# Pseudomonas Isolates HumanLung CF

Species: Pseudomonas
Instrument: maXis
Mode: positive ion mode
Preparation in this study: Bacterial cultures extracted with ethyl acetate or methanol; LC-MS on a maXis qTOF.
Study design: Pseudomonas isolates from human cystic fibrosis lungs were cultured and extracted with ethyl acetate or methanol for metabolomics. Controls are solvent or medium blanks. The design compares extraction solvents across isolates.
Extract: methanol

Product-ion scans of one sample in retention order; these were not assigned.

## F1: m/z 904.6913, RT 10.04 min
904.697:100 226.953:79 274.899:25 429.233:25 566.883:24 763.498:23 312.018:23 177.114:22 516.230:22 735.774:22

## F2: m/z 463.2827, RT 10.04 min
393.214:100 455.326:98 463.283:87 329.195:67 254.141:57 455.828:56 51.972:55 186.120:53 189.044:52 319.983:49

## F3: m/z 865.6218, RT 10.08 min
865.623:100 862.672:4 861.674:3 362.926:2 536.912:2 133.087:2 294.946:2 851.313:2 226.955:2 258.106:2

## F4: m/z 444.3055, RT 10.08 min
444.303:100 421.334:12 441.269:12 441.341:12 441.778:12 351.189:11 275.112:11 176.072:11 401.947:11 442.475:11

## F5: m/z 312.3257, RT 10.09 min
312.326:100 239.172:14 268.305:14 310.220:14 167.901:14 240.963:13 271.256:11 288.118:10 183.141:10 254.157:9

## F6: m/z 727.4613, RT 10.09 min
727.460:100 589.516:13 657.358:13 723.508:11 515.512:10 665.315:9 374.895:9 184.074:9 702.863:8 564.509:8

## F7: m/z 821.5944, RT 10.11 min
821.594:100 819.522:8 406.917:7 578.153:7 270.972:6 673.888:6 579.522:6 762.508:6 615.859:6 247.215:5

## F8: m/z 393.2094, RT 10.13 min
393.213:100 391.195:11 149.027:11 265.961:10 323.793:9 240.917:9 366.403:8 259.124:8 327.934:8 143.031:8

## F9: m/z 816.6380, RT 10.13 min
816.646:100 226.953:41 90.980:34 184.082:32 685.898:30 455.315:29 265.961:28 179.119:27 96.034:26 216.918:26

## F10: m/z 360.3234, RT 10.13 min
360.323:100 226.953:15 358.223:7 149.030:6 158.962:5 346.800:5 126.081:5 305.155:4 341.305:4 213.146:4

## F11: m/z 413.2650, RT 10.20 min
413.265:100 411.309:15 301.146:14 324.885:8 251.847:7 371.283:7 392.814:7 324.990:7 163.076:7 366.148:6

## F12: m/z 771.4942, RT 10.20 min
771.490:100 195.004:54 769.494:45 226.950:29 158.961:23 498.896:23 433.341:15 196.007:14 727.305:11 558.174:11

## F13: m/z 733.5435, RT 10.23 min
733.543:100 184.073:20 731.414:10 226.950:7 591.532:7 430.910:4 187.148:4 294.939:4 730.071:4 362.934:3

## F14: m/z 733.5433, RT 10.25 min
733.542:100 184.071:16 591.532:7 592.529:6 731.418:5 589.508:5 729.465:3 516.204:3 691.992:2 157.128:2

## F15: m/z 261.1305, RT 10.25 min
261.130:100 259.108:10 110.096:5 120.872:5 186.778:5 259.155:4 187.063:4 161.048:4 174.103:4 197.223:4

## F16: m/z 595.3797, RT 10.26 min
595.381:100 525.291:14 529.268:9 388.849:8 510.285:8 215.091:7 592.875:7 288.189:7 259.117:7 341.338:6

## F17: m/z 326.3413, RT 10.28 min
326.341:100 284.295:13 119.048:7 257.843:7 224.038:7 324.240:7 288.078:6 135.004:6 261.132:6 95.133:6

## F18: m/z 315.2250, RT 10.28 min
315.225:100 95.091:9 188.072:7 296.123:7 133.980:7 313.217:6 257.001:6 138.965:6 213.870:6 313.329:6

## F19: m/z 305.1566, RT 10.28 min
305.157:100 303.100:18 237.112:6 112.901:6 274.903:5 230.115:5 231.085:5 245.067:5 231.169:5 303.142:5

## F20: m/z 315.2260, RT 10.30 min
315.225:100 313.211:13 107.969:8 214.137:8 294.280:8 76.929:8 284.167:7 146.107:7 249.180:6 311.281:6

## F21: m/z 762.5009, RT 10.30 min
184.073:100 762.501:84 758.573:21 480.244:16 759.562:15 441.238:15 760.576:14 167.978:14 760.494:11 719.472:11

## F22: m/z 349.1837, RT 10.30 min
349.182:100 218.183:6 318.760:5 298.149:5 240.146:5 347.129:5 218.215:5 133.140:5 158.966:4 347.173:4

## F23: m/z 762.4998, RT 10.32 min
184.072:100 762.500:78 759.569:19 441.230:15 167.981:15 176.995:14 216.928:13 226.954:13 481.254:13 760.582:12

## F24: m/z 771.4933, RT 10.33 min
771.492:100 226.951:42 769.497:38 195.004:29 430.912:19 498.899:13 702.863:11 577.509:10 230.030:10 335.256:10

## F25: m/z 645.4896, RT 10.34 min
645.490:100 226.951:5 643.463:4 268.948:3 629.747:3 554.364:3 284.268:3 549.591:3 642.436:3 216.942:3

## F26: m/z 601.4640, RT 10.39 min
601.466:100 599.411:6 469.920:6 430.910:5 581.497:5 397.238:4 158.959:4 226.958:4 349.186:4 428.747:4

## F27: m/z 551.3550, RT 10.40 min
551.353:100 414.696:13 298.356:12 481.261:12 482.336:11 199.096:11 358.264:11 265.967:11 549.227:11 549.332:10

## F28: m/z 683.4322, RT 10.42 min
683.433:100 681.486:14 681.446:13 681.169:10 250.148:9 347.129:9 360.051:9 289.907:9 371.777:9 614.340:8

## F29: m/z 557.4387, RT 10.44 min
557.439:100 555.393:18 158.961:10 226.949:10 421.323:6 552.964:6 455.145:6 409.019:5 194.114:5 469.351:5

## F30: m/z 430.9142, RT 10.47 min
226.952:100 429.319:24 415.252:19 220.800:13 158.963:12 429.234:11 371.225:11 406.251:11 361.143:10 226.115:10

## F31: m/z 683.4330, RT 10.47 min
683.432:100 226.953:14 680.478:10 613.335:8 297.281:8 516.348:8 551.061:8 681.528:8 681.808:7 197.002:7

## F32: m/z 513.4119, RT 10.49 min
513.411:100 511.357:7 511.421:5 261.135:4 183.133:4 243.941:4 176.115:4 221.866:4 265.967:4 310.004:4

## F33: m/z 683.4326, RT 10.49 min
683.431:100 270.981:8 464.218:7 310.309:7 525.288:7 613.359:7 179.804:7 217.082:7 510.397:7 510.789:6

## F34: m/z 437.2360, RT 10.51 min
437.236:100 320.870:16 183.079:10 258.141:10 372.982:9 285.285:9 424.092:8 228.223:8 329.001:8 127.146:8

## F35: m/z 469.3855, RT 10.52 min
469.386:100 265.962:26 427.289:25 431.449:10 208.819:9 283.178:9 314.113:9 345.226:9 129.986:8 362.089:8

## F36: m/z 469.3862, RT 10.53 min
469.387:100 467.327:11 427.268:10 427.298:8 265.963:6 347.964:6 436.252:6 346.140:6 446.161:6 226.953:5

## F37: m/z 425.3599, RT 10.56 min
425.359:100 270.984:9 291.773:8 391.202:8 133.000:8 171.147:8 342.198:8 422.326:7 407.358:7 347.218:7

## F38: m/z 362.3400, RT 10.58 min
362.339:100 226.950:10 158.963:5 267.856:3 305.143:3 332.060:3 360.209:2 360.337:2 74.102:2 195.814:2

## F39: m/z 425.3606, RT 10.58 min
425.361:100 334.949:11 258.089:10 354.890:8 316.161:8 149.046:8 133.085:7 362.338:7 189.022:7 224.973:7

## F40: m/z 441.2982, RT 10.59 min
441.297:100 438.236:16 265.966:11 283.127:11 171.003:10 301.170:10 303.114:10 405.260:10 147.083:9 226.950:9

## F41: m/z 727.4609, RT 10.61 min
727.459:100 589.510:21 591.533:12 488.336:10 316.228:9 406.944:9 590.561:9 725.440:9 229.108:9 566.522:9

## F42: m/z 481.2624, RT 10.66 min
481.261:100 441.296:58 479.404:16 442.303:14 479.245:14 262.133:11 177.112:11 166.088:11 199.108:10 443.316:10

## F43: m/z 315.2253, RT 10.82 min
315.225:100 189.079:11 268.921:10 255.062:9 302.179:9 173.104:8 313.316:8 312.362:7 269.986:7 160.051:7

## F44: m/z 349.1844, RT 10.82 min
349.184:100 160.129:14 347.314:7 332.321:6 258.323:5 273.147:5 347.172:5 203.074:5 69.022:4 347.205:4

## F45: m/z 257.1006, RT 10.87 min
257.100:100 255.160:10 146.061:9 133.085:8 211.128:8 253.133:8 107.948:7 173.112:6 239.146:6 152.918:6

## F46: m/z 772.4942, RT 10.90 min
226.952:100 772.495:99 706.437:83 498.900:50 195.006:47 430.912:32 770.500:32 707.450:31 158.965:29 362.927:28

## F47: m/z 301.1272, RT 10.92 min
301.128:100 299.109:21 299.185:14 299.310:12 283.174:12 146.064:10 273.815:8 133.094:8 184.890:7 299.232:7

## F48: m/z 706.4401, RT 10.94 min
706.438:100 226.949:24 362.925:21 430.913:19 565.520:19 479.242:11 498.899:10 167.978:10 387.187:10 185.990:9

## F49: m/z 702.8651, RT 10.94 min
430.911:100 226.951:40 478.224:38 452.210:36 158.965:30 413.207:25 185.988:24 176.987:23 283.228:22 565.514:21

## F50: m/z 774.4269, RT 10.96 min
771.487:100 706.439:71 772.492:43 430.911:41 707.435:40 774.430:39 226.954:38 362.945:19 413.214:19 167.980:17

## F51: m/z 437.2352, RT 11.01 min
437.236:100 416.002:9 391.230:9 175.951:8 304.026:8 263.084:8 315.109:8 235.089:8 430.273:7 255.056:7

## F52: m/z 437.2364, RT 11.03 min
437.237:100 300.961:10 367.142:7 434.273:7 135.002:6 252.043:6 393.776:6 167.033:6 391.671:5 77.020:5

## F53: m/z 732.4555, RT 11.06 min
732.456:100 413.208:23 167.982:20 478.235:20 299.197:16 689.410:13 435.187:12 729.466:12 300.196:8 592.550:8

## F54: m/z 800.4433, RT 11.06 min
732.454:100 800.446:64 733.460:51 413.205:36 185.993:29 478.231:23 441.291:19 689.412:18 479.234:18 435.183:15

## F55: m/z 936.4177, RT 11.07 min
732.456:100 733.461:41 936.418:20 801.436:17 734.461:17 868.434:15 158.963:14 800.443:14 270.975:13 802.459:9

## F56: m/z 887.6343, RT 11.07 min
455.314:100 456.321:23 457.327:14 732.441:10 135.004:9 885.319:8 734.455:8 885.579:8 733.452:7 288.358:7

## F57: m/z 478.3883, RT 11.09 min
441.298:100 475.300:87 302.145:56 343.230:56 379.257:56 221.753:47 475.059:44 197.161:43 142.812:42 195.133:42

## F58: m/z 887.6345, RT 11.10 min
455.313:100 456.314:29 887.647:18 455.273:12 732.450:11 457.326:8 884.598:7 885.554:6 454.272:6 433.059:6

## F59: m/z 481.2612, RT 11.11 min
481.263:100 441.298:18 434.337:10 210.107:7 438.192:6 477.277:6 141.167:6 418.253:6 435.389:6 479.289:6

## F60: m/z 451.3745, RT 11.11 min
451.376:100 66.054:13 449.198:13 232.133:13 449.365:11 382.235:11 400.924:10 315.010:9 328.301:9 354.377:9

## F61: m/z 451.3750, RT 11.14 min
451.375:100 449.200:97 227.203:70 314.057:70 449.337:70 329.247:67 307.125:66 247.106:61 403.310:58 368.356:56

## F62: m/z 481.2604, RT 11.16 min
481.263:100 441.297:44 226.119:8 479.241:8 144.075:8 149.030:8 239.244:7 127.147:7 279.106:6 478.400:6

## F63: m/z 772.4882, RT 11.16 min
226.951:100 772.489:71 195.004:45 430.914:45 706.438:45 498.900:40 634.874:36 158.965:34 769.502:30 566.886:28

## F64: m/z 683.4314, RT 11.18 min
683.437:100 547.473:74 164.009:15 237.222:12 95.083:10 521.455:10 681.372:9 286.864:8 226.956:7 652.391:6

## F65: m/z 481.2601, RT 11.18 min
481.262:100 441.297:18 442.306:9 478.375:7 416.401:6 440.528:6 448.435:6 412.738:5 150.030:5 275.115:5

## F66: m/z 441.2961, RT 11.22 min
441.298:100 438.237:13 439.338:7 226.951:7 439.238:5 137.137:4 219.201:4 217.115:4 425.167:4 166.088:4

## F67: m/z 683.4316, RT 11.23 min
683.432:100 547.471:39 498.912:14 121.103:12 521.458:11 164.009:10 681.489:9 681.407:8 309.987:8 666.220:7

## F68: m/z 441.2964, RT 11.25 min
441.298:100 438.238:10 439.338:5 438.430:5 322.777:4 371.237:4 407.737:4 243.134:3 158.966:3 432.782:3

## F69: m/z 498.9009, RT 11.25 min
226.953:100 455.312:39 362.921:27 294.938:22 456.315:22 497.272:19 497.226:19 175.013:17 158.965:16 463.273:14

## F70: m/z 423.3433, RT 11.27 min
423.344:100 355.172:5 421.340:4 226.951:4 237.125:4 222.086:4 258.199:3 121.102:3 420.408:3 385.232:3

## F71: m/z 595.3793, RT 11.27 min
595.381:100 551.347:17 226.951:13 525.288:13 551.316:11 487.850:10 439.203:9 383.153:9 593.352:9 173.097:8

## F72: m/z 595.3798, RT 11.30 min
595.384:100 525.289:17 593.364:12 311.295:11 552.325:10 526.297:9 558.564:9 439.211:8 200.100:7 313.271:6

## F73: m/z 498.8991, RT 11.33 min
226.951:100 158.965:28 455.310:22 227.957:19 197.974:18 362.926:14 497.268:14 458.944:13 273.161:12 225.222:12

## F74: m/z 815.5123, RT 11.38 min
815.512:100 226.953:37 270.977:22 474.954:14 732.447:13 813.480:13 213.954:12 135.017:11 447.290:11 546.341:11

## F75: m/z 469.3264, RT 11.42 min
469.326:100 265.964:39 467.106:39 129.986:16 226.951:16 427.280:14 467.242:13 336.361:11 343.098:10 452.476:10

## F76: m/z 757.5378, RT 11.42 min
757.539:100 755.447:18 430.914:15 184.071:14 265.961:14 401.937:12 755.616:12 305.193:10 412.977:10 228.201:9

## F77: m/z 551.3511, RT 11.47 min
551.357:100 481.262:25 508.542:21 548.529:16 549.479:15 549.534:15 549.339:12 144.073:11 468.201:11 199.165:11

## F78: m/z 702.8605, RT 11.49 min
430.917:100 226.952:54 158.965:28 498.903:25 566.882:25 362.926:22 699.417:16 700.434:16 563.496:16 431.914:15

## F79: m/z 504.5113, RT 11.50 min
504.515:100 437.237:70 501.380:49 265.959:43 153.053:39 371.160:35 459.220:33 321.863:27 166.087:25 243.124:25

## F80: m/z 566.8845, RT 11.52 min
226.952:100 362.925:84 158.964:47 430.919:44 294.939:36 565.330:35 536.570:24 565.297:24 431.919:23 330.745:19

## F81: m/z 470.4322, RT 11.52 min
470.437:100 129.990:16 226.951:12 467.247:8 265.964:7 180.150:7 373.700:6 468.329:6 468.501:6 455.199:5

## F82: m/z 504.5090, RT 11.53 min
504.514:100 437.238:67 502.498:30 153.055:22 105.947:20 321.853:20 256.267:20 470.281:19 125.927:19 311.146:19

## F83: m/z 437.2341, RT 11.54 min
437.235:100 435.223:10 435.271:9 435.118:8 434.242:7 435.375:7 278.117:7 367.213:7 279.100:6 187.144:6

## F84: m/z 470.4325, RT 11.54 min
470.436:100 265.962:11 468.789:4 270.978:4 319.008:4 467.248:3 403.162:3 413.201:3 454.404:3 189.963:3

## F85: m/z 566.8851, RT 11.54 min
362.926:100 226.952:100 158.964:71 565.363:57 430.918:50 294.935:48 323.161:24 564.454:22 154.059:21 363.942:20

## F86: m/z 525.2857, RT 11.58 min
525.289:100 522.594:42 523.604:15 522.554:14 455.306:14 522.364:10 374.354:10 256.955:10 518.823:10 122.096:9

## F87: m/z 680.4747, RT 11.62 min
663.455:100 495.269:71 551.327:43 664.460:43 439.205:34 496.268:24 552.329:23 613.339:21 497.274:20 608.393:19

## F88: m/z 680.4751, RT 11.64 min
663.452:100 495.266:60 551.330:40 664.457:34 496.267:31 439.202:29 665.461:19 383.141:13 552.333:12 607.401:10

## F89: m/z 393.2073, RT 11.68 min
393.210:100 94.878:7 160.042:7 202.062:6 158.969:6 129.985:5 390.276:5 296.689:5 391.210:5 323.178:5

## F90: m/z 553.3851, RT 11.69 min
551.354:100 553.385:44 550.627:44 551.632:31 311.289:14 551.586:14 371.227:14 270.312:13 551.829:11 221.142:9

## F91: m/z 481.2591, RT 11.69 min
481.263:100 441.298:9 479.248:9 233.135:7 478.280:6 244.225:6 343.231:6 324.345:6 448.255:6 142.119:5

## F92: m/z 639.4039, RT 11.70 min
639.412:100 569.310:13 226.948:10 362.932:10 637.377:8 335.032:7 553.299:7 573.410:6 636.453:6 158.967:6

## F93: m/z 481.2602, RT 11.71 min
481.261:100 441.297:12 393.198:11 397.356:10 291.161:10 222.948:10 139.043:10 309.992:9 465.448:9 368.915:9

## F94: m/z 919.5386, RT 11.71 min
257.100:100 261.129:25 258.103:24 259.111:11 259.080:9 260.163:7 362.937:6 270.974:5 406.952:4 226.957:4

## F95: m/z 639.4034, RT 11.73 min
639.410:100 227.960:7 362.932:6 309.117:6 296.193:6 637.568:5 433.165:5 305.153:5 474.333:5 407.373:5

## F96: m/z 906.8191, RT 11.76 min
245.100:100 226.952:34 294.937:23 362.921:20 243.119:20 903.568:19 904.571:18 903.736:15 243.088:14 245.133:14

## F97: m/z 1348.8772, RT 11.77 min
685.435:100 686.437:38 687.438:16 1348.896:9 226.946:7 770.821:6 688.436:5 214.275:5 687.525:5 401.944:4

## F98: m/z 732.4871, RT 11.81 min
687.442:100 688.445:62 495.265:25 663.453:24 686.436:17 689.448:17 664.458:15 728.457:13 551.326:13 496.265:9

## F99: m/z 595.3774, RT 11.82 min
595.381:100 593.377:15 548.265:12 577.530:10 276.738:10 295.187:10 469.936:9 591.155:9 54.039:8 332.175:8

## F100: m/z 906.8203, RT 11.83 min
245.100:100 226.951:54 770.864:25 246.100:24 904.567:22 243.123:22 243.084:20 247.109:20 634.876:19 702.857:19
